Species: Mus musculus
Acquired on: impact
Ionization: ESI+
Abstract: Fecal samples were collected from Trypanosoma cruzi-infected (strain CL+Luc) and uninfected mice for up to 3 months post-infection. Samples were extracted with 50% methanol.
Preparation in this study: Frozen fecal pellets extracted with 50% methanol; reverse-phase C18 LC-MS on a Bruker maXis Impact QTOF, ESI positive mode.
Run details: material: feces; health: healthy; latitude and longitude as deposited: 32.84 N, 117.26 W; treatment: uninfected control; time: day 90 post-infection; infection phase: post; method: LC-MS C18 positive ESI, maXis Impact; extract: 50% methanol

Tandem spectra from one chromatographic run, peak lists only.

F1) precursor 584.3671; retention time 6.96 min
very strong [>70%]: 584.3654. strong [30-70%]: 548.3574. medium [10-30%]: 548.8558; 131.0744. weak [<10%]: 549.3557; 259.1417; 230.1206; 327.1805; 103.0804; 317.2039; 201.0990; 549.8650; 132.0777; 581.4340; 288.1590; 135.1206; 517.3206; 581.3623; 537.3479; 175.1375; 189.1140; 105.0742.

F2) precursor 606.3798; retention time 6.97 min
very strong [>70%]: 606.3782. medium [10-30%]: 570.3677; 570.8708; 131.0742. weak [<10%]: 571.3724; 603.4184; 230.1206; 317.2145; 604.4260; 103.0807; 355.2181; 201.1000; 259.1416; 277.2203; 571.8694; 288.1619; 132.0802; 117.0951; 189.1163; 327.1809; 149.1370; 175.1366.

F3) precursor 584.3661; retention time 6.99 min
very strong [>70%]: 584.3653. medium [10-30%]: 548.3557; 548.8574; 131.0740. weak [<10%]: 549.3596; 103.0807; 230.1223; 201.0990; 549.8602; 259.1456; 89.0652; 189.1175; 581.3621; 133.0893; 519.3250; 117.0967; 403.2296; 582.3918; 371.2235; 132.0773; 181.0827; 581.4385.

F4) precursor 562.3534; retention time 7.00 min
very strong [>70%]: 562.3521. strong [30-70%]: 526.3401. medium [10-30%]: 526.8430; 131.0749. weak [<10%]: 527.3488; 201.0992; 259.1411; 230.1208; 559.3628; 560.3294; 103.0795; 117.0947; 327.1791; 189.1156; 288.1584; 132.0768; 355.2191; 194.1117; 527.8444; 385.2169; 210.1013; 403.2312.

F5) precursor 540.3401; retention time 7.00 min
very strong [>70%]: 540.3389. medium [10-30%]: 504.3294; 504.8308. weak [<10%]: 131.0742; 505.3333; 230.1179; 201.0998; 242.2889; 537.3382; 259.1404; 103.0800; 189.1149; 117.0948; 133.1053; 181.0838; 521.3309; 327.1828; 89.0679; 81.0362; 403.2339; 505.8255; 132.1080.

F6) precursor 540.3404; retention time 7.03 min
very strong [>70%]: 540.3393. medium [10-30%]: 504.3288; 504.8310. weak [<10%]: 131.0736; 505.3320; 117.0955; 103.0794; 230.1211; 201.0975; 242.2870; 505.8436; 175.1335; 174.0948; 259.1383; 511.3379; 537.3366; 99.0827; 313.1958; 538.3484; 223.1306; 451.2836; 443.2533.

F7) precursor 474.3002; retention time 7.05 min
very strong [>70%]: 474.3000. strong [30-70%]: 438.2893. medium [10-30%]: 438.7920. weak [<10%]: 439.2905; 230.1219; 131.0750; 201.1009; 194.1074; 259.1398; 261.1574; 95.0903; 109.1056; 174.0958; 471.3439; 165.0913; 181.0858; 161.1376; 389.2535; 223.1304; 180.0761; 203.1180; 135.1197.

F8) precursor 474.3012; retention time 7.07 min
very strong [>70%]: 474.3015. strong [30-70%]: 438.2903. medium [10-30%]: 438.7928. weak [<10%]: 439.2947; 131.0747; 230.1220; 201.1001; 194.1126; 259.1460; 149.0999; 181.0836; 439.7950; 147.1217; 471.3023; 165.0911; 290.1758; 174.0963; 223.1298; 235.1748; 472.3321; 109.1056; 201.0127.

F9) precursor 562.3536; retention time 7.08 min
very strong [>70%]: 562.3538. weak [<10%]: 526.3439; 526.8446; 131.0750; 117.0964; 527.3496; 347.1694; 405.2163; 533.8531; 533.3511; 559.3705; 175.1349; 560.3234; 289.1309; 521.2935; 560.3760; 559.3254; 115.0796; 189.1696; 491.3033; 103.0805; 201.1024.

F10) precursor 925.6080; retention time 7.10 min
very strong [>70%]: 925.6077. strong [30-70%]: 922.0090. medium [10-30%]: 923.0104. weak [<10%]: 131.0734; 924.0165; 853.5888; 789.9901.

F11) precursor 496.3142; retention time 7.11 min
very strong [>70%]: 496.3130. medium [10-30%]: 460.3033. weak [<10%]: 460.8055; 124.0443; 451.2751; 131.0748; 433.2640; 493.2961; 467.3141; 455.3163; 494.2946; 461.3086; 117.0609; 103.0790; 201.1035; 95.0907; 223.1258; 494.3400; 357.1326; 447.2562; 479.2806; 157.1263.

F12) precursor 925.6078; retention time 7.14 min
very strong [>70%]: 925.6069; 922.0090. medium [10-30%]: 923.0114. weak [<10%]: 924.0130; 131.0749; 853.5950; 455.3131; 789.9874.

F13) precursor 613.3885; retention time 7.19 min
very strong [>70%]: 613.3881. medium [10-30%]: 577.3773; 577.8801; 131.0754. weak [<10%]: 578.3805; 259.1412; 103.0793; 230.1194; 578.8787; 319.2234; 189.1151; 201.0978; 288.1630; 132.0761; 610.3620; 345.1870; 133.0911; 611.4382; 548.3585; 117.0930; 342.2020; 317.2066.

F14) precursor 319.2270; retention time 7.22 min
very strong [>70%]: 81.0738; 135.1219; 121.1048.

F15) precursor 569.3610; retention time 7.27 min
very strong [>70%]: 569.3605. medium [10-30%]: 533.3499. weak [<10%]: 533.8522; 131.0743; 534.3558; 117.0960; 175.1364; 540.3544; 540.8641; 103.0792; 534.8525; 233.1767; 103.0433; 567.3696; 230.1193; 429.2822; 201.0965; 566.3242; 541.3666; 132.0776; 115.0804; 259.1393.

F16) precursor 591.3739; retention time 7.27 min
very strong [>70%]: 591.3747. medium [10-30%]: 555.3658. weak [<10%]: 555.8658; 131.0744; 556.3682; 117.0955; 175.1364; 589.3740; 103.0797; 230.1167; 277.2174; 347.1701; 562.3721; 99.0854; 105.0738; 255.1618; 313.2032; 526.3421; 133.1076; 588.3591; 97.0680; 405.2105.

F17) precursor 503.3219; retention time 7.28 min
very strong [>70%]: 503.3210. strong [30-70%]: 467.3097. medium [10-30%]: 467.8118. weak [<10%]: 468.3120; 131.0746; 501.3423; 451.2760; 468.8186; 500.3492; 117.0963; 447.2956; 331.2089; 252.1520; 201.1040; 389.2453; 415.2551; 433.2589; 194.1074; 149.1012; 438.2857; 403.2278; 467.2411.

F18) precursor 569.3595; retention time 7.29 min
very strong [>70%]: 569.3603. weak [<10%]: 533.3475; 533.8513; 131.0740; 117.0949; 540.3596; 361.1824; 534.3596; 175.1378; 535.3052; 233.1802; 540.8596; 259.1396; 331.2151; 419.2230; 487.3190; 115.0819; 103.0447; 313.2003; 303.1426; 142.9416; 81.0358.

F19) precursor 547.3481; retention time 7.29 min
very strong [>70%]: 547.3475. weak [<10%]: 511.3351; 511.8394; 117.0957; 131.0739; 518.3464; 518.8472; 545.3531; 230.1209; 375.2025; 512.3378; 175.1353; 233.1779; 99.0856; 201.1005; 87.0486; 103.0807; 313.2057; 317.1592; 371.2400; 189.1186; 433.2407.

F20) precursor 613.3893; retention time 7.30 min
very strong [>70%]: 613.3870. weak [<10%]: 577.3746; 577.8795; 131.0742; 584.3841; 578.3745; 117.0948; 175.1354; 565.3235; 87.0501; 233.1808; 103.0444; 507.2800; 584.8857; 89.0653; 611.4105; 99.0849; 449.2346; 186.1264; 333.1550; 230.1181; 81.0344.

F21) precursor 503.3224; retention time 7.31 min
very strong [>70%]: 503.3217. strong [30-70%]: 467.3104. medium [10-30%]: 467.8128. weak [<10%]: 468.3145; 131.0739; 259.1419; 501.3639; 501.3362; 201.1008; 468.8146; 389.2542; 447.2935; 230.1202; 194.1105; 345.1895; 451.2731; 403.2322; 252.1502; 117.0939; 181.0821; 175.1432; 327.1793.

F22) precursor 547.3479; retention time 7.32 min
very strong [>70%]: 547.3475. weak [<10%]: 511.3369; 511.8383; 117.0954; 518.3481; 131.0743; 518.8494; 433.2454; 512.3403; 491.2845; 545.3678; 375.2036; 175.1381; 317.1633; 313.2029; 519.3480; 103.0442; 233.1755; 201.1012; 505.3168; 115.0790; 544.3635.

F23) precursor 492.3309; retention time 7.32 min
very strong [>70%]: 131.0740. medium [10-30%]: 461.2718; 403.2297; 103.0801; 489.3226. weak [<10%]: 255.1579; 490.3189; 132.0781; 109.1057; 175.1363; 345.1928; 117.0941; 443.2563; 121.1068; 95.0914; 389.2207; 313.2027; 161.1311; 389.2563; 351.1820; 411.2507; 147.1206.

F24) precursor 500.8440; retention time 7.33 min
very strong [>70%]: 467.3115. strong [30-70%]: 467.8123. medium [10-30%]: 131.0744; 468.3165. weak [<10%]: 230.1190; 498.3698; 499.3381; 201.0998; 468.8140; 181.0822; 259.1432; 103.0794; 194.1092; 403.2308; 223.1314.

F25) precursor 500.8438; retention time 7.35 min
very strong [>70%]: 467.3107. strong [30-70%]: 467.8130. medium [10-30%]: 131.0752; 468.3148. weak [<10%]: 201.1008; 499.3072; 230.1192; 259.1385; 103.0801; 117.0967; 202.1026; 194.1089; 498.3313; 181.0845; 461.2697; 468.8115; 176.1398.

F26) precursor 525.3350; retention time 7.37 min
very strong [>70%]: 525.3335. weak [<10%]: 489.3247; 496.3337; 131.0733; 117.0963; 496.8317; 489.8235; 497.3412; 175.1374; 447.2577; 331.1750; 99.0857; 505.2904; 490.3323; 117.0599; 389.2145; 115.0804; 87.0491; 233.1824; 108.0907; 522.3470; 523.2949.

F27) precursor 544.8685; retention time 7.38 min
very strong [>70%]: 511.3373. strong [30-70%]: 543.3629; 511.8382; 117.0942; 518.3419; 375.2011; 433.2438. medium [10-30%]: 103.0446; 131.0753; 317.1605; 491.2912; 518.8431; 313.2013; 543.3154; 512.3311; 541.3488; 115.0795; 519.3353; 99.0844; 157.1276; 508.3410; 87.0495.

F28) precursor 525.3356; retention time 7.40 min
very strong [>70%]: 525.3347. weak [<10%]: 496.3315; 496.8294; 489.3220; 447.2600; 389.2177; 117.0969; 489.8279; 505.3038; 497.3329; 117.0594; 389.2544; 223.1170; 131.0735; 490.3276; 255.1591; 175.1377; 313.1973; 390.2209; 331.1689; 487.3332; 371.2382.

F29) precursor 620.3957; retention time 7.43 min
very strong [>70%]: 620.3957. medium [10-30%]: 584.3840; 131.0744; 584.8884. weak [<10%]: 585.3868; 321.2433; 175.1370; 230.1212; 189.1160; 617.3918; 617.4295; 585.8854; 132.0768; 353.2102; 288.1638; 327.1808; 103.0804; 322.2458; 618.4468; 371.2137; 277.2205; 618.4093.

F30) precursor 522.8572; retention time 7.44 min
very strong [>70%]: 496.3324; 496.8322. strong [30-70%]: 331.1761; 389.2221; 505.3033; 447.2610; 331.2119; 489.3291; 131.0745; 489.8274; 521.3447; 521.3060; 252.1338; 117.0976; 117.0582. medium [10-30%]: 519.9987; 175.1351; 520.3310; 519.3351; 519.6625; 194.0892; 506.2976.
